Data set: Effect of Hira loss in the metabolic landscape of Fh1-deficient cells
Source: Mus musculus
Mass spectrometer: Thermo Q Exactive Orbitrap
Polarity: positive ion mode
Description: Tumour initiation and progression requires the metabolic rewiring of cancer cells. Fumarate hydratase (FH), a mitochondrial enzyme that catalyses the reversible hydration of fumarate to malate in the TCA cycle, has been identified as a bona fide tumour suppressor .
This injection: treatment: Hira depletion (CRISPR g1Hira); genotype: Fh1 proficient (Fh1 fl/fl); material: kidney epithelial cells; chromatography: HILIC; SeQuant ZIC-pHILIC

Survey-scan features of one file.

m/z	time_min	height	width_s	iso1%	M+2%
101.071	17.36	4.6e6	9	-	-
95.060	17.38	3.7e6	29	-	-
79.021	17.38	3.6e6	6	-	-
104.071	17.38	3.1e6	19	-	-
146.165	17.59	2.1e7	128	7	-
112.087	17.59	8.9e6	124	-	-
101.071	17.59	6.6e6	6	5	-
95.060	17.59	5.5e6	12	-	-
79.021	17.59	4.4e6	43	3	-
101.071	17.69	3.9e6	12	-	-
95.060	17.81	3.4e6	12	-	-
212.095	17.83	2.3e8	62	7	1
234.077	17.83	2.6e7	66	7	-
101.071	17.85	4.0e6	12	-	-
445.164	17.89	3.5e6	38	16	7
214.091	17.95	1.1e7	62	-	-
194.084	18.07	5.2e6	57	-	-
101.071	18.24	5.0e6	41	-	-
79.021	18.38	3.2e6	11	-	-
79.021	18.56	4.6e6	7	-	-
271.143	18.58	2.8e7	43	8	4
95.060	18.58	3.9e6	36	-	-
79.021	18.70	3.3e6	8	4	-
79.021	18.82	3.3e6	6	-	-
250.051	18.88	4.3e6	73	-	-
104.071	18.88	4.0e6	8	-	-
95.060	18.95	3.4e6	19	-	-
104.071	19.03	4.8e6	14	5	-
101.071	19.03	4.8e6	26	-	-
95.060	19.03	4.5e6	9	7	-
79.021	19.03	4.3e6	18	3	-
79.021	19.21	3.3e6	8	-	-
101.071	19.27	3.0e6	4	-	-
104.070	19.33	3.4e6	20	-	-
101.071	19.33	3.3e6	40	-	-
95.060	19.33	3.1e6	40	-	-
79.021	19.39	3.6e6	22	-	-
112.087	19.45	4.9e6	12	-	-
234.077	19.49	2.6e7	83	-	-
445.164	19.49	5.8e6	68	15	-
423.182	19.56	3.9e6	66	17	-
112.087	19.60	3.9e6	5	-	-
112.087	19.68	3.7e6	20	-	-
79.021	20.12	3.1e6	6	-	-
423.182	20.49	3.3e6	33	15	10
212.095	20.51	3.8e8	70	-	-
194.084	20.51	9.6e6	70	9	4
304.248	20.51	7.0e6	265	-	-
104.070	20.51	6.8e6	13	-	-
95.060	20.51	5.0e6	9	-	-
101.071	20.51	4.9e6	9	-	-
95.060	20.57	3.8e6	8	-	-
104.071	20.61	5.3e6	13	-	-
79.021	20.61	4.6e6	5	-	-
95.060	20.73	4.8e6	13	-	-
79.021	20.73	3.7e6	25	-	-
214.090	20.77	1.7e7	66	-	-
213.098	20.79	2.6e7	71	-	-
95.060	20.83	4.0e6	6	-	-
146.165	20.89	9.5e6	61	8	-
104.071	20.89	5.2e6	9	-	-
95.060	20.89	4.9e6	9	-	-
101.071	20.89	4.2e6	26	-	-
276.195	20.91	4.0e6	29	17	-
112.087	21.08	9.6e6	120	-	-
104.071	21.08	6.5e6	9	-	-
95.060	21.08	6.5e6	7	-	-
101.071	21.08	5.7e6	12	-	-
88.076	21.08	3.0e6	28	-	-
95.060	21.26	5.3e6	14	-	-
101.071	21.26	5.2e6	5	-	-
104.071	21.26	5.0e6	13	-	-
79.021	21.26	3.9e6	21	-	-
95.060	21.42	4.3e6	9	-	-
79.021	21.53	3.0e6	11	-	-
144.982	21.71	6.2e6	146	-	-
79.021	21.73	3.1e6	24	3	-
124.087	22.38	3.8e6	25	-	-
83.060	22.54	6.9e6	118	-	-
104.071	22.54	5.7e6	79	-	-
95.060	22.54	4.5e6	97	-	-
79.021	22.56	3.4e6	21	-	-
101.071	22.97	1.2e7	66	-	-
146.165	22.97	6.5e6	90	-	-
104.071	22.97	4.5e6	46	-	-
143.081	22.97	4.3e6	100	-	-
143.081	23.29	4.7e6	20	-	-
104.071	23.54	4.6e6	17	-	-
144.982	23.64	6.1e6	74	-	-
143.081	23.64	5.9e6	70	-	-
146.165	23.64	5.5e6	66	-	-
101.071	23.86	1.3e7	51	-	-
101.071	24.21	1.6e7	52	-	-
95.060	24.21	5.0e6	15	-	-
95.060	24.33	4.0e6	21	-	-
146.165	24.45	3.9e6	9	-	-
146.165	24.60	3.6e6	7	-	-
83.060	24.66	6.9e6	96	-	-
146.165	24.66	3.9e6	18	-	-
95.060	24.70	4.1e6	12	-	-
95.060	24.84	3.5e6	5	-	-
